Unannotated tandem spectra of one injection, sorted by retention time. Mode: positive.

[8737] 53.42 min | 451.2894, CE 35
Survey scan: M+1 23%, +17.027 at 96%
179.0712, 199 | 195.0929, 80 | 253.2531, 107 | 288.9174, 161 | 321.2721, 109 | 363.2756, 108 | 389.3622, 205 | 393.3781, 144 | 396.4057, 109 | 407.2039, 542 | 407.9705, 95 | 433.2050, 999 | 436.5030, 213 | 437.2100, 94

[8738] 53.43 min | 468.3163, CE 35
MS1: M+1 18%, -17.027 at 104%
259.9874, 290 | 290.9699, 266 | 368.1491, 155 | 377.1401, 196 | 402.1532, 254 | 410.0812, 184 | 416.2374, 148 | 424.1538, 387 | 436.0106, 207 | 440.2902, 355 | 450.2754, 999 | 451.2621, 963 | 453.0717, 163 | 454.4140, 159

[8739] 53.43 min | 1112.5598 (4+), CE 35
1064.6047, 489 | 1084.1035, 338 | 1145.4045, 964 | 1146.0464, 468 | 1151.5541, 336 | 1180.9746, 716 | 1199.1068, 362 | 1204.7864, 486 | 1248.5660, 457 | 1292.4299, 999 | 1341.4794, 558 | 1379.3181, 740 | 1380.0165, 704 | 1423.0355, 759

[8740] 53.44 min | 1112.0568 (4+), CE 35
1064.5583, 515 | 1083.9413, 224 | 1144.6365, 263 | 1145.4404, 621 | 1151.3070, 290 | 1180.7648, 535 | 1198.4089, 255 | 1204.8374, 293 | 1248.6819, 336 | 1291.9922, 999 | 1341.1022, 482 | 1379.4758, 907 | 1422.4210, 488 | 1423.0438, 326

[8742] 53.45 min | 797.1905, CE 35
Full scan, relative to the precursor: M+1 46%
261.0208, 57 | 271.1030, 999 | 279.0789, 17 | 313.0980, 22 | 367.1446, 18 | 403.0612, 25 | 433.1225, 15 | 501.1620, 18 | 519.1253, 953 | 531.1656, 12 | 549.2297, 142 | 651.1761, 20 | 665.1605, 18 | 779.1381, 79

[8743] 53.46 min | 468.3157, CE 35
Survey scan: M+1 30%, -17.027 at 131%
159.0109, 180 | 198.0238, 235 | 330.3090, 203 | 353.2401, 286 | 369.0525, 201 | 410.2798, 418 | 411.1365, 195 | 415.2389, 358 | 422.4313, 178 | 424.3313, 354 | 425.4503, 256 | 450.3322, 999 | 458.7137, 306 | 459.3670, 208

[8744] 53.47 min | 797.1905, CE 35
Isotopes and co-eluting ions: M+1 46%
261.1286, 74 | 262.2051, 29 | 271.0443, 999 | 272.0441, 621 | 313.1232, 33 | 368.2141, 29 | 403.2710, 27 | 434.1661, 37 | 519.1162, 755 | 520.0520, 953 | 549.3547, 91 | 550.2364, 123 | 652.2391, 35 | 779.8690, 134

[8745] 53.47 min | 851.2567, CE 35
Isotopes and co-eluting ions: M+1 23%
271.0862, 861 | 313.1643, 23 | 317.3603, 20 | 433.1725, 111 | 475.1621, 40 | 519.1153, 999 | 520.2686, 31 | 521.2318, 43 | 563.2253, 26 | 603.2302, 76 | 765.3490, 24 | 807.1313, 24 | 815.2700, 30 | 833.1198, 210

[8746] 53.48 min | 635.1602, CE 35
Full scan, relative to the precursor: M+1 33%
255.0128, 999 | 301.1909, 67 | 387.1700, 20 | 417.0960, 61 | 458.9661, 27 | 485.1390, 12 | 503.0641, 836 | 549.1091, 50 | 591.1265, 15 | 599.1370, 17 | 616.4671, 15 | 617.2054, 59

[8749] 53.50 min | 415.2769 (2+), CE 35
147.0422, 545 | 214.4969, 598 | 236.5113, 687 | 258.5022, 665 | 280.4514, 621 | 324.3072, 230 | 397.0572, 356 | 406.6195, 543 | 490.3039, 307 | 534.2463, 664 | 578.2916, 999 | 622.3506, 919 | 666.3450, 613 | 710.5079, 470

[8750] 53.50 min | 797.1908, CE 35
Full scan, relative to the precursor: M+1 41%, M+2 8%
261.1222, 55 | 261.9793, 46 | 271.0140, 975 | 272.1281, 631 | 313.0481, 35 | 314.1685, 26 | 433.7953, 23 | 519.0563, 657 | 520.1198, 999 | 549.8777, 182 | 652.1890, 16 | 753.3478, 17 | 779.8787, 127 | 780.5523, 29

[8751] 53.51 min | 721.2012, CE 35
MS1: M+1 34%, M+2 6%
253.2097, 23 | 271.0889, 999 | 272.1329, 22 | 289.1078, 109 | 433.0643, 243 | 519.1056, 55 | 520.0376, 28 | 559.1148, 145 | 589.2622, 26 | 677.1393, 28 | 689.1533, 25 | 693.2104, 23 | 702.8110, 44 | 703.4803, 37

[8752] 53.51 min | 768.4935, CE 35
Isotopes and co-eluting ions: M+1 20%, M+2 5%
279.0067, 129 | 323.1123, 179 | 367.0096, 153 | 410.8098, 107 | 429.2290, 88 | 454.9916, 121 | 473.2538, 171 | 485.0929, 999 | 513.0168, 177 | 517.3450, 101 | 696.9525, 86 | 715.1224, 120 | 732.5004, 110 | 750.1658, 86

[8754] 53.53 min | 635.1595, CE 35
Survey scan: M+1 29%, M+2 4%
255.0786, 750 | 256.0813, 740 | 301.1992, 19 | 302.2386, 21 | 387.2526, 21 | 417.0776, 25 | 418.0715, 48 | 460.1713, 30 | 503.1452, 300 | 504.1047, 999 | 549.2883, 16 | 550.1456, 41 | 600.3911, 73 | 618.1972, 193

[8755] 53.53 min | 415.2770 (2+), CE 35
147.1012, 272 | 214.5046, 380 | 236.5598, 616 | 258.5104, 612 | 280.3974, 334 | 302.5380, 374 | 396.8866, 167 | 406.5757, 285 | 490.3058, 185 | 534.2702, 440 | 578.2810, 999 | 622.3788, 617 | 666.4631, 462 | 710.3596, 267

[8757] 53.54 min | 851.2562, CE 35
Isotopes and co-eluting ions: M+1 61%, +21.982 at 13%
271.1100, 873 | 313.1910, 24 | 379.1747, 18 | 433.0032, 107 | 475.0872, 41 | 519.0575, 999 | 520.1616, 23 | 521.1407, 42 | 561.1459, 17 | 603.2325, 40 | 765.0364, 49 | 815.1683, 28 | 832.5677, 59 | 833.2855, 212

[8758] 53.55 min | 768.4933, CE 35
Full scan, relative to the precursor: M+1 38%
279.0056, 145 | 322.9915, 142 | 366.9577, 179 | 385.2035, 144 | 411.1461, 185 | 425.0566, 119 | 429.3692, 214 | 469.0680, 203 | 473.0411, 149 | 485.0912, 999 | 513.0824, 150 | 697.2330, 128 | 714.6442, 171 | 750.1921, 251

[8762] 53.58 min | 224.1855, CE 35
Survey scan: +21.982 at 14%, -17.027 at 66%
178.0248, 23 | 182.9772, 273 | 195.9768, 15 | 200.9206, 17 | 206.1630, 90 | 207.0764, 999 | 208.1847, 86

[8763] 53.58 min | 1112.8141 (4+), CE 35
1065.1179, 416 | 1084.3004, 303 | 1145.8164, 764 | 1151.7108, 300 | 1181.0627, 679 | 1199.5271, 318 | 1205.2583, 325 | 1249.2388, 503 | 1292.6775, 673 | 1341.6720, 320 | 1342.4137, 219 | 1379.9011, 999 | 1423.1417, 599 | 1423.7838, 306

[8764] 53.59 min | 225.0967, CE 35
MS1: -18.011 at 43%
147.0793, 96 | 150.9807, 66 | 152.9807, 125 | 165.1160, 163 | 167.1516, 127 | 179.0088, 246 | 182.9999, 82 | 184.0424, 149 | 189.0409, 97 | 193.0601, 234 | 197.0427, 241 | 207.0018, 999 | 208.2259, 215 | 209.0560, 127

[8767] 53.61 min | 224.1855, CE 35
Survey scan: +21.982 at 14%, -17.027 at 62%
165.1200, 14 | 178.0728, 13 | 182.8048, 149 | 196.0226, 17 | 206.1455, 72 | 207.0643, 999 | 208.1049, 67

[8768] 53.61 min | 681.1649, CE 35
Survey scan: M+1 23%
275.1915, 46 | 286.1073, 96 | 301.1047, 999 | 319.1304, 36 | 463.0532, 53 | 505.0817, 35 | 549.1747, 524 | 595.0210, 57 | 631.2631, 56 | 645.3506, 73 | 648.5161, 86 | 649.2683, 163 | 662.3635, 70 | 663.2548, 179

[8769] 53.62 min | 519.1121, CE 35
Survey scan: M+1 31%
271.0696, 999 | 433.0973, 176 | 475.0305, 45 | 500.6821, 14 | 501.3260, 27

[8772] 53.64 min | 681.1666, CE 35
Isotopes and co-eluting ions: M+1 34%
258.1030, 32 | 285.9706, 104 | 301.1662, 999 | 319.2198, 34 | 433.2247, 29 | 463.0739, 45 | 505.1183, 42 | 549.1133, 522 | 595.0681, 67 | 631.2150, 65 | 645.2391, 55 | 649.2969, 151 | 662.4210, 76 | 663.3104, 164

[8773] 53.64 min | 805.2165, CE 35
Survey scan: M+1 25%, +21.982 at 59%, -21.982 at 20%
271.0137, 689 | 313.2771, 20 | 349.0629, 13 | 433.0414, 63 | 475.0319, 19 | 501.4227, 14 | 519.0909, 999 | 521.2140, 13 | 539.1714, 23 | 557.2300, 195 | 561.0036, 16 | 719.0361, 41 | 769.3415, 13 | 787.2762, 67

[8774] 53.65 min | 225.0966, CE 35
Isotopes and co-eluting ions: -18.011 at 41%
146.9846, 79 | 151.0766, 72 | 153.1053, 144 | 164.9959, 146 | 167.0710, 59 | 179.0049, 248 | 182.9994, 118 | 183.9679, 142 | 189.0844, 95 | 192.9772, 166 | 197.0756, 256 | 207.0637, 999 | 208.1006, 92 | 209.1084, 162

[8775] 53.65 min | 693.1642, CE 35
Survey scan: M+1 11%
271.0905, 999 | 313.0922, 194 | 379.2103, 23 | 445.0606, 22 | 457.1046, 22 | 475.0944, 695 | 489.1367, 58 | 519.1126, 62 | 561.1865, 147 | 606.9842, 50 | 649.2627, 34 | 661.2736, 32 | 675.2783, 115 | 676.5897, 27

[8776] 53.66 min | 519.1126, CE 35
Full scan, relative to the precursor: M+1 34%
271.0101, 999 | 433.1088, 201 | 475.1457, 35 | 501.1019, 54

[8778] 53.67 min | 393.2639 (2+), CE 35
146.9784, 153 | 305.0107, 186 | 323.1264, 217 | 335.5007, 205 | 358.3713, 693 | 361.2154, 142 | 364.9638, 155 | 367.0712, 448 | 371.3436, 222 | 375.3217, 599 | 402.3513, 999 | 411.1516, 236 | 432.4006, 301 | 446.3470, 508

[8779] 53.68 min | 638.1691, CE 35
255.0292, 533 | 256.1329, 717 | 257.1582, 461 | 258.1813, 232 | 503.5312, 78 | 504.1578, 302 | 505.1022, 430 | 506.1373, 999 | 552.0873, 73 | 584.8682, 136 | 601.7099, 76 | 602.3403, 343 | 619.2953, 110 | 620.2535, 708

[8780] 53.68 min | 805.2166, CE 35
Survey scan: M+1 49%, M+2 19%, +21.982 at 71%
271.1173, 617 | 312.9763, 23 | 349.1301, 27 | 367.2211, 22 | 433.0359, 65 | 475.1097, 24 | 501.2008, 16 | 519.1135, 999 | 539.2360, 33 | 557.1835, 207 | 561.0223, 23 | 769.2335, 19 | 786.7236, 18 | 787.4000, 50

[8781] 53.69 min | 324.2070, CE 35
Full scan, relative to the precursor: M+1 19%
212.0677, 32 | 268.1314, 999

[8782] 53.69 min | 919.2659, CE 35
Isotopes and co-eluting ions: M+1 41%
334.3144, 160 | 355.0237, 150 | 365.2427, 148 | 403.3931, 146 | 432.8128, 247 | 439.1084, 152 | 629.7957, 350 | 699.6428, 173 | 743.6741, 563 | 757.0638, 511 | 859.3698, 178 | 888.9597, 999 | 900.8339, 639 | 902.2400, 151

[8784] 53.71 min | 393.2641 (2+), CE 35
248.9604, 142 | 291.1358, 219 | 305.2154, 165 | 317.2076, 155 | 323.1158, 171 | 346.9468, 332 | 358.1877, 311 | 365.1928, 179 | 366.7785, 185 | 367.4147, 397 | 371.1486, 508 | 375.3084, 999 | 402.3148, 578 | 432.3156, 404

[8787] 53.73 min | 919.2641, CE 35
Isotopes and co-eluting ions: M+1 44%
270.9180, 278 | 337.1131, 183 | 433.1892, 177 | 487.2219, 77 | 519.2820, 98 | 581.2036, 133 | 671.3448, 91 | 688.9378, 91 | 756.6544, 65 | 757.3715, 238 | 787.0373, 165 | 887.6447, 96 | 888.9348, 999 | 901.2534, 109

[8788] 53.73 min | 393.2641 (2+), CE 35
322.9456, 251 | 337.0172, 253 | 358.2845, 945 | 367.1209, 559 | 371.2285, 460 | 375.3470, 192 | 381.0692, 207 | 385.0083, 114 | 402.2929, 797 | 410.6898, 169 | 411.2902, 370 | 432.3584, 999 | 446.2771, 198 | 476.3116, 277

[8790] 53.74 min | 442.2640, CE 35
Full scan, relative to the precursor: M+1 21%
251.9923, 159 | 262.7066, 152 | 295.0642, 453 | 306.0399, 116 | 341.3340, 89 | 361.2102, 105 | 383.3142, 117 | 385.8211, 127 | 398.1877, 328 | 418.7611, 164 | 424.3339, 999 | 425.2310, 290 | 425.9549, 186 | 427.9203, 231

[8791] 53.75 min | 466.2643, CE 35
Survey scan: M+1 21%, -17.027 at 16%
213.0329, 138 | 250.9749, 431 | 266.8234, 121 | 283.1313, 235 | 331.0190, 154 | 387.1817, 231 | 389.0519, 165 | 390.0885, 121 | 400.6831, 210 | 421.2214, 121 | 423.0389, 213 | 431.2401, 294 | 448.3405, 999 | 449.3042, 635

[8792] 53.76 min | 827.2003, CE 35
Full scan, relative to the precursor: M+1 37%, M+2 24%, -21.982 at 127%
258.1606, 45 | 270.9977, 74 | 286.1053, 80 | 301.1691, 652 | 463.0492, 92 | 504.9775, 28 | 519.1255, 93 | 531.0302, 23 | 549.0696, 999 | 579.2266, 81 | 591.1616, 22 | 681.0535, 75 | 783.2880, 50 | 809.4896, 26

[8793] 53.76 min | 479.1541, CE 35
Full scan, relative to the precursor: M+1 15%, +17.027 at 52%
262.2485, 267 | 303.3477, 503 | 317.1503, 676 | 331.3399, 376 | 333.3145, 268 | 347.0374, 254 | 398.1808, 263 | 421.1708, 250 | 435.4554, 563 | 449.1486, 691 | 461.2694, 999 | 462.5555, 248 | 463.9582, 239 | 471.0673, 386

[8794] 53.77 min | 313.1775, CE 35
95.0328, 102 | 123.0531, 43 | 128.9462, 52 | 137.0404, 999 | 140.9178, 142 | 158.9843, 150 | 177.0673, 371 | 221.1353, 35 | 239.2036, 101 | 253.0836, 310 | 257.1946, 46 | 267.2305, 48 | 285.2186, 405 | 295.1688, 157

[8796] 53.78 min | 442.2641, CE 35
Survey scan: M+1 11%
293.1048, 125 | 327.8434, 231 | 355.1306, 334 | 360.9941, 164 | 368.6717, 116 | 371.4154, 128 | 383.1293, 326 | 396.2035, 371 | 397.8896, 239 | 414.8974, 120 | 424.2383, 999 | 425.0995, 393 | 427.2322, 270 | 428.3606, 249

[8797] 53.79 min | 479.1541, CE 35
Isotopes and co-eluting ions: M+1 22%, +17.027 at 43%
313.0648, 321 | 315.3197, 162 | 317.1527, 543 | 401.0660, 160 | 419.2642, 222 | 420.7909, 156 | 424.2144, 173 | 433.2945, 300 | 435.3899, 553 | 443.3190, 338 | 449.1516, 403 | 451.5431, 292 | 460.3484, 400 | 461.2595, 999

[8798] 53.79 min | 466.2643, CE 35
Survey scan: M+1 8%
284.9829, 316 | 287.0703, 146 | 288.0364, 170 | 295.0778, 306 | 330.0625, 158 | 385.3402, 190 | 387.3849, 254 | 395.0424, 141 | 409.1566, 189 | 429.1506, 222 | 431.2304, 143 | 441.9505, 142 | 448.4590, 999 | 449.2699, 751

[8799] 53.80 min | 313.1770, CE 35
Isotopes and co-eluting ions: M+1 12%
95.0434, 105 | 122.9104, 54 | 129.0147, 54 | 137.0510, 999 | 141.0358, 201 | 159.0040, 145 | 177.0223, 400 | 221.1816, 48 | 239.2034, 123 | 253.1729, 260 | 257.1654, 53 | 267.1987, 56 | 285.1819, 417 | 295.0402, 169

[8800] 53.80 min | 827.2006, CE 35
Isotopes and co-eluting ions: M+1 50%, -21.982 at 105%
258.0255, 33 | 271.1574, 113 | 285.9812, 70 | 301.1622, 560 | 433.0627, 25 | 463.0546, 65 | 504.9853, 23 | 519.0969, 139 | 531.1653, 24 | 549.1233, 999 | 579.0474, 60 | 681.1216, 38 | 783.2610, 21 | 809.2205, 39

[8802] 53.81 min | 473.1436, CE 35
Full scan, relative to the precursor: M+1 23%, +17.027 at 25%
267.0945, 95 | 271.1614, 162 | 311.1803, 307 | 327.1785, 101 | 333.3211, 98 | 340.0954, 135 | 370.2841, 120 | 413.7646, 105 | 429.0413, 292 | 443.2780, 125 | 444.1978, 98 | 455.0060, 999 | 455.6531, 196 | 464.9185, 226

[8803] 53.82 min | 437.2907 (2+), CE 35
147.0246, 343 | 214.5033, 617 | 236.5641, 849 | 258.4886, 875 | 280.4674, 439 | 302.3695, 288 | 419.2837, 399 | 428.6573, 259 | 534.3448, 291 | 578.2919, 840 | 622.3704, 999 | 666.3260, 908 | 710.3359, 460 | 754.4319, 420

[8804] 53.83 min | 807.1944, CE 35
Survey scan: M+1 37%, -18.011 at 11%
271.1584, 999 | 272.0422, 380 | 432.9747, 253 | 435.1137, 132 | 457.2059, 107 | 519.1649, 365 | 520.1863, 201 | 521.2567, 460 | 559.1407, 172 | 643.2084, 209 | 682.1991, 123 | 775.3417, 186 | 788.6055, 145 | 789.3498, 277

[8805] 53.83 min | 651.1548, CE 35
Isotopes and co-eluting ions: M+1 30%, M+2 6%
271.0469, 999 | 272.0284, 797 | 273.1171, 641 | 434.2709, 55 | 435.1320, 47 | 476.8035, 47 | 519.1624, 221 | 520.0604, 339 | 521.1251, 840 | 566.0312, 50 | 567.0950, 99 | 609.4565, 51 | 617.1205, 79 | 635.0847, 291

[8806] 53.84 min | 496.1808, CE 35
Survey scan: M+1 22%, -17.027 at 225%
231.1363, 421 | 271.2386, 191 | 331.3591, 595 | 332.2891, 355 | 349.3043, 236 | 362.2316, 106 | 409.6784, 140 | 439.2223, 624 | 451.1873, 126 | 466.2247, 168 | 477.9785, 352 | 478.7262, 999 | 481.1975, 267 | 486.8665, 117

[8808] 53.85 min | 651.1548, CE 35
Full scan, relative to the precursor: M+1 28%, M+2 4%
271.0547, 999 | 313.1950, 13 | 403.0862, 20 | 433.0256, 47 | 475.0822, 30 | 501.1887, 14 | 519.0353, 628 | 565.0258, 50 | 607.0623, 12 | 633.0474, 18

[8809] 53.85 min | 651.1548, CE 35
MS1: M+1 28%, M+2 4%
271.0820, 999 | 272.1000, 676 | 403.0485, 22 | 404.1068, 20 | 433.0771, 35 | 434.0492, 52 | 475.1028, 23 | 476.2315, 40 | 502.2021, 13 | 519.2053, 451 | 520.1083, 584 | 565.0975, 34 | 566.1752, 52 | 634.2850, 18

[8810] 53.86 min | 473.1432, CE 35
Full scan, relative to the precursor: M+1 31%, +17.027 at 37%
265.3274, 131 | 271.0541, 109 | 292.9460, 131 | 335.2188, 112 | 347.2576, 107 | 357.2788, 111 | 363.2198, 119 | 385.3466, 140 | 406.6691, 116 | 413.2332, 177 | 431.4729, 130 | 455.0327, 999 | 457.2796, 112 | 458.1825, 109

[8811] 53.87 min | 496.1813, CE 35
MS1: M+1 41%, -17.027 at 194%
330.9501, 150 | 332.1521, 339 | 340.2522, 147 | 371.8055, 257 | 417.4334, 218 | 438.2705, 199 | 439.1869, 204 | 452.2914, 157 | 453.2069, 329 | 464.8533, 221 | 467.1359, 225 | 478.1882, 999 | 479.0562, 992 | 479.6920, 151

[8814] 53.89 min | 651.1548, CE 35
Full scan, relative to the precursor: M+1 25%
271.0642, 999 | 403.2061, 21 | 433.1111, 54 | 475.1443, 30 | 501.2050, 13 | 519.1351, 595 | 564.9804, 49 | 632.9116, 13

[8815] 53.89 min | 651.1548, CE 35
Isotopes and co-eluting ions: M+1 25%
271.0499, 999 | 272.0358, 728 | 403.2071, 12 | 404.1691, 20 | 433.1454, 47 | 434.1309, 48 | 475.0894, 29 | 476.0524, 49 | 502.1036, 15 | 519.0898, 366 | 520.1181, 790 | 565.0609, 27 | 566.0720, 63 | 634.2015, 22

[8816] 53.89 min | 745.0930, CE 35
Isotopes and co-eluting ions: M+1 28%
271.0468, 677 | 313.0431, 18 | 433.1517, 146 | 553.9442, 14 | 572.0717, 42 | 583.3322, 41 | 673.9054, 38 | 686.1445, 24 | 703.8720, 999 | 720.7962, 63 | 721.5941, 96 | 722.8519, 21 | 726.1965, 34 | 727.3330, 24

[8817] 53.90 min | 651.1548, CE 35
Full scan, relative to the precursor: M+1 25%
271.0363, 999 | 272.0601, 669 | 273.0636, 593 | 405.0561, 36 | 477.1676, 62 | 519.1000, 206 | 520.1308, 402 | 521.1783, 968 | 526.9131, 34 | 567.1559, 102 | 609.3730, 48 | 617.2213, 72 | 634.5433, 58 | 635.2805, 162

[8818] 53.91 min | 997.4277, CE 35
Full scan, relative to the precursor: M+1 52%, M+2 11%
349.3354, 115 | 432.9851, 774 | 519.2358, 121 | 595.0146, 139 | 731.3472, 153 | 821.0814, 156 | 831.5123, 115 | 835.0863, 999 | 861.3706, 206 | 911.3995, 153 | 947.5985, 144 | 953.3049, 151 | 961.9143, 368 | 979.3287, 429

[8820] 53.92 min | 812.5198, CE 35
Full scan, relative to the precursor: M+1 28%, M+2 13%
265.0384, 150 | 309.1284, 155 | 323.1967, 148 | 367.0173, 154 | 411.0261, 323 | 429.3391, 281 | 455.0233, 178 | 469.0989, 234 | 498.9385, 122 | 513.1150, 127 | 529.1722, 999 | 766.5349, 105 | 768.1319, 117 | 794.1391, 299

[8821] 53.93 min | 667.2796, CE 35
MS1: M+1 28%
207.1025, 98 | 287.1182, 145 | 315.2209, 49 | 355.1093, 88 | 371.1337, 146 | 501.1926, 101 | 519.2169, 716 | 535.0622, 123 | 536.6165, 133 | 537.3018, 999 | 573.3018, 125 | 591.2134, 303 | 631.3580, 145 | 649.1827, 826

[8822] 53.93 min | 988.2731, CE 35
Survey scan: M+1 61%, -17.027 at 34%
311.3229, 187 | 603.1432, 257 | 642.8638, 265 | 664.4853, 474 | 721.3217, 185 | 774.5549, 556 | 776.2898, 237 | 807.3564, 510 | 823.5573, 379 | 825.4912, 487 | 881.7578, 310 | 965.8284, 320 | 969.4368, 282 | 970.7516, 999

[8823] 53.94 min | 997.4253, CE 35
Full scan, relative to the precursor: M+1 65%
433.2211, 999 | 521.2825, 159 | 576.8792, 142 | 673.3367, 180 | 720.3416, 376 | 739.9545, 274 | 816.4921, 134 | 817.2810, 143 | 835.0162, 663 | 947.6199, 169 | 951.7538, 174 | 953.4519, 241 | 962.9077, 112 | 979.4049, 509

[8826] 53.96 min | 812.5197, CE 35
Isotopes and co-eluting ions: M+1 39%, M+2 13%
265.1112, 353 | 322.8571, 265 | 353.0956, 294 | 367.0256, 769 | 410.8869, 457 | 429.0537, 329 | 454.8609, 835 | 469.2565, 556 | 473.3408, 403 | 499.1545, 379 | 517.4678, 354 | 529.0366, 999 | 758.7977, 361 | 794.2450, 397

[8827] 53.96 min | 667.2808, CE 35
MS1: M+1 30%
206.9999, 95 | 287.0931, 111 | 355.2367, 102 | 371.1702, 80 | 485.2411, 77 | 501.3607, 106 | 519.2954, 762 | 535.1902, 81 | 537.1569, 999 | 573.3076, 119 | 591.2109, 275 | 631.3077, 141 | 648.6530, 120 | 649.2969, 722

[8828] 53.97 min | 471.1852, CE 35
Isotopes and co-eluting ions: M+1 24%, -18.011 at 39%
257.0686, 153 | 273.1103, 167 | 291.1669, 161 | 314.0089, 161 | 323.2314, 226 | 327.1708, 426 | 339.2574, 274 | 345.1089, 319 | 411.4114, 232 | 427.1918, 308 | 435.2292, 230 | 440.0042, 562 | 448.5049, 175 | 453.2773, 999

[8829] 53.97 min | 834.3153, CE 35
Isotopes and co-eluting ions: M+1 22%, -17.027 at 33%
302.1513, 105 | 303.3007, 103 | 309.1838, 414 | 435.1352, 148 | 453.1849, 943 | 454.2619, 122 | 470.5484, 255 | 471.2209, 999 | 488.4968, 276 | 489.1943, 498 | 599.1055, 290 | 616.9925, 179 | 635.3167, 257 | 652.4869, 139

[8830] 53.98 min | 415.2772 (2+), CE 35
309.0947, 159 | 323.1177, 251 | 353.1343, 215 | 358.2022, 300 | 367.0573, 453 | 381.1967, 138 | 388.3364, 153 | 402.2069, 999 | 432.2498, 388 | 446.2930, 907 | 455.0578, 142 | 476.2045, 190 | 490.2243, 435 | 534.2355, 140

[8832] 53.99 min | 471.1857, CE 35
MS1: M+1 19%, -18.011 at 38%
271.1501, 245 | 305.1743, 282 | 327.1201, 340 | 335.2483, 268 | 345.2863, 196 | 347.2456, 260 | 383.3504, 209 | 409.2945, 189 | 417.3375, 210 | 438.4527, 220 | 443.0207, 349 | 452.6780, 971 | 453.3822, 999 | 454.7769, 238

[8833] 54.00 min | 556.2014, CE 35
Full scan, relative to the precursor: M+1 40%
191.0685, 441 | 245.0731, 774 | 376.0646, 229 | 376.8152, 234 | 409.2216, 247 | 434.3748, 290 | 496.8796, 220 | 511.0947, 471 | 512.3230, 473 | 515.4697, 232 | 518.9661, 305 | 520.1306, 467 | 537.2568, 971 | 538.3025, 999

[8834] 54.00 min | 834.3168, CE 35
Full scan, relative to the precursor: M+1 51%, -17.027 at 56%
301.1122, 127 | 309.1016, 314 | 327.1583, 56 | 417.1974, 56 | 434.9747, 69 | 453.2501, 856 | 471.1599, 999 | 488.8967, 833 | 599.2381, 219 | 616.8475, 133 | 635.0909, 460 | 652.3530, 102 | 702.2233, 55 | 816.4171, 102

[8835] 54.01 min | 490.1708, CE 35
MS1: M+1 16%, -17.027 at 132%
205.0152, 31 | 271.1771, 29 | 272.1020, 52 | 283.2987, 39 | 309.0004, 41 | 328.2169, 48 | 359.9423, 86 | 412.8406, 28 | 426.7334, 88 | 427.9340, 32 | 457.3041, 28 | 471.4753, 77 | 473.0205, 999 | 481.2048, 42

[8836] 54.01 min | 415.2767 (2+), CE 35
177.0692, 175 | 264.9162, 153 | 323.0706, 204 | 353.0635, 253 | 358.1930, 467 | 367.0480, 379 | 380.9577, 255 | 388.2480, 160 | 402.1861, 999 | 432.2651, 634 | 446.2228, 771 | 455.0584, 211 | 476.2782, 412 | 490.2305, 331

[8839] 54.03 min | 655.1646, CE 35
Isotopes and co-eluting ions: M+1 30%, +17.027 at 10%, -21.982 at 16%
207.0079, 999 | 271.1985, 37 | 272.9643, 37 | 287.0800, 967 | 329.1655, 301 | 351.0411, 96 | 353.2748, 44 | 368.9919, 879 | 395.2068, 53 | 449.0895, 89 | 491.1429, 94 | 611.4176, 53 | 636.6879, 134 | 637.2994, 241

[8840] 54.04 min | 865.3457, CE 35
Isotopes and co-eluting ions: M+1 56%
271.0316, 999 | 397.3268, 27 | 415.1581, 67 | 433.1198, 594 | 453.2480, 24 | 511.2962, 17 | 519.2166, 82 | 549.0711, 14 | 671.1710, 16 | 685.3742, 63 | 689.4907, 24 | 703.2985, 154 | 779.2043, 19 | 847.0977, 43

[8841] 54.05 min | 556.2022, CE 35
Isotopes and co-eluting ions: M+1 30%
245.0096, 521 | 271.0929, 202 | 395.9937, 183 | 412.4021, 235 | 439.1963, 282 | 461.3133, 192 | 475.3633, 259 | 495.2407, 205 | 497.0833, 295 | 512.3298, 278 | 524.3629, 343 | 537.2507, 648 | 538.1593, 999 | 546.6632, 209

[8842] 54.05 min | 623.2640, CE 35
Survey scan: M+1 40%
244.1858, 19 | 257.1921, 30 | 275.1340, 82 | 301.1758, 80 | 305.1325, 28 | 317.0917, 178 | 319.1137, 45 | 321.0377, 18 | 331.2151, 121 | 561.3344, 28 | 569.3067, 18 | 587.2574, 93 | 590.2104, 47 | 605.1840, 999

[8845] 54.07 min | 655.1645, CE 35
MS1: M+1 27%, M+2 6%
207.1130, 835 | 287.0775, 999 | 291.1615, 33 | 329.1772, 189 | 351.0924, 65 | 353.1644, 33 | 369.2351, 853 | 395.1475, 47 | 431.2003, 32 | 449.0826, 58 | 522.1255, 43 | 619.2075, 38 | 636.1624, 62 | 637.1558, 174

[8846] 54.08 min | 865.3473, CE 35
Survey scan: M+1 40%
271.0334, 999 | 313.1556, 17 | 348.9326, 22 | 367.1514, 21 | 379.2350, 32 | 397.1155, 21 | 415.1660, 89 | 433.0240, 674 | 519.0790, 70 | 617.0892, 35 | 685.3526, 72 | 703.3245, 141 | 727.3357, 18 | 847.0372, 31

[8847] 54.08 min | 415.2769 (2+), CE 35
146.9923, 218 | 177.1253, 252 | 337.0733, 205 | 353.0931, 206 | 358.3161, 609 | 371.1634, 199 | 381.0431, 363 | 388.3215, 266 | 397.1280, 556 | 402.3570, 928 | 432.3928, 713 | 446.2969, 445 | 476.2260, 999 | 520.3541, 432

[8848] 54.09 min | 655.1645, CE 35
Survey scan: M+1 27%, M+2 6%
207.0414, 932 | 208.1048, 479 | 287.0924, 999 | 288.1034, 396 | 329.1855, 244 | 330.1555, 213 | 352.1690, 93 | 369.1039, 673 | 370.1293, 749 | 483.0814, 85 | 611.1714, 103 | 620.1823, 120 | 637.5444, 210 | 638.2169, 287

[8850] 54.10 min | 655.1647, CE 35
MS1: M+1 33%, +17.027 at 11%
207.0447, 999 | 208.0982, 436 | 287.0532, 922 | 288.0698, 678 | 329.1572, 209 | 330.2140, 223 | 369.0139, 472 | 370.1591, 865 | 396.2375, 119 | 431.1492, 81 | 449.2069, 97 | 465.0177, 97 | 619.8506, 70 | 638.1265, 299

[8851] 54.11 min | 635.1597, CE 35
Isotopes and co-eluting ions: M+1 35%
255.0578, 607 | 256.1439, 579 | 271.1174, 27 | 301.0513, 120 | 302.1664, 163 | 387.2948, 31 | 388.2365, 39 | 503.0764, 230 | 504.1605, 999 | 550.0651, 40 | 560.7630, 23 | 569.7363, 58 | 617.7973, 85 | 618.4029, 42

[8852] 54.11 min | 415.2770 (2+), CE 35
133.0466, 188 | 147.0434, 191 | 177.0736, 141 | 322.9700, 159 | 336.8335, 245 | 358.2829, 465 | 380.9651, 246 | 397.3045, 362 | 402.2737, 505 | 432.3460, 684 | 446.3241, 264 | 455.2866, 135 | 476.2318, 999 | 520.3998, 485

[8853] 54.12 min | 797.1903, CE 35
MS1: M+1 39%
261.1661, 13 | 271.2021, 740 | 433.0870, 72 | 475.1113, 36 | 501.1068, 14 | 519.0994, 999 | 527.1963, 13 | 549.1740, 58 | 651.0480, 58 | 711.1514, 48 | 753.1909, 15 | 778.2324, 13 | 779.1906, 28

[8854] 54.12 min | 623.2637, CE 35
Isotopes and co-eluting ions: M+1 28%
260.2032, 12 | 275.1780, 24 | 301.2544, 15 | 305.1112, 12 | 317.2614, 44 | 319.0355, 12 | 321.1641, 19 | 331.2046, 166 | 441.3466, 12 | 453.1038, 13 | 579.3278, 13 | 587.1850, 39 | 590.1800, 13 | 605.1768, 999

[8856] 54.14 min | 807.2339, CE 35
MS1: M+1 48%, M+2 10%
271.0330, 852 | 272.1217, 30 | 313.1254, 20 | 367.1795, 11 | 433.1340, 107 | 475.1324, 34 | 501.2147, 29 | 519.0602, 999 | 520.1075, 51 | 521.1130, 38 | 541.2062, 15 | 559.2466, 50 | 721.2022, 29 | 789.2509, 29

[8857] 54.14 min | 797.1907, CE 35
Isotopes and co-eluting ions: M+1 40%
261.1666, 14 | 271.0228, 736 | 313.0987, 11 | 403.1160, 15 | 433.1922, 78 | 475.1720, 31 | 501.1332, 26 | 519.0619, 999 | 519.8806, 11 | 549.1667, 52 | 651.1993, 64 | 711.0076, 42 | 778.3268, 11 | 779.1860, 37

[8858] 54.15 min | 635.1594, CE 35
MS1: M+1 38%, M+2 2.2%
255.0643, 605 | 256.0373, 680 | 270.9487, 46 | 301.1371, 99 | 302.1021, 136 | 387.1296, 36 | 388.2117, 72 | 503.1884, 291 | 504.1273, 999 | 550.1343, 51 | 569.5396, 71 | 592.3336, 30 | 617.5399, 46 | 618.3171, 69

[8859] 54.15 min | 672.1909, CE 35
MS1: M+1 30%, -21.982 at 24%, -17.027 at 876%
349.2920, 185 | 435.0345, 99 | 515.9756, 162 | 527.4872, 92 | 543.3628, 152 | 567.2440, 192 | 618.1074, 102 | 622.4612, 109 | 626.4893, 299 | 628.0205, 266 | 636.3465, 231 | 639.5686, 268 | 641.0613, 164 | 654.0507, 999

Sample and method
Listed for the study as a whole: Petroselinum crispum, blank sample
MS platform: LTQ-FT (Thermo Fisher Scientific)
Sample: treatment: greenhouse grown, 15N labeled; organism: Petroselinum crispum; cultivar: Paramount
Data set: LC-MS analysis of parsley
Repository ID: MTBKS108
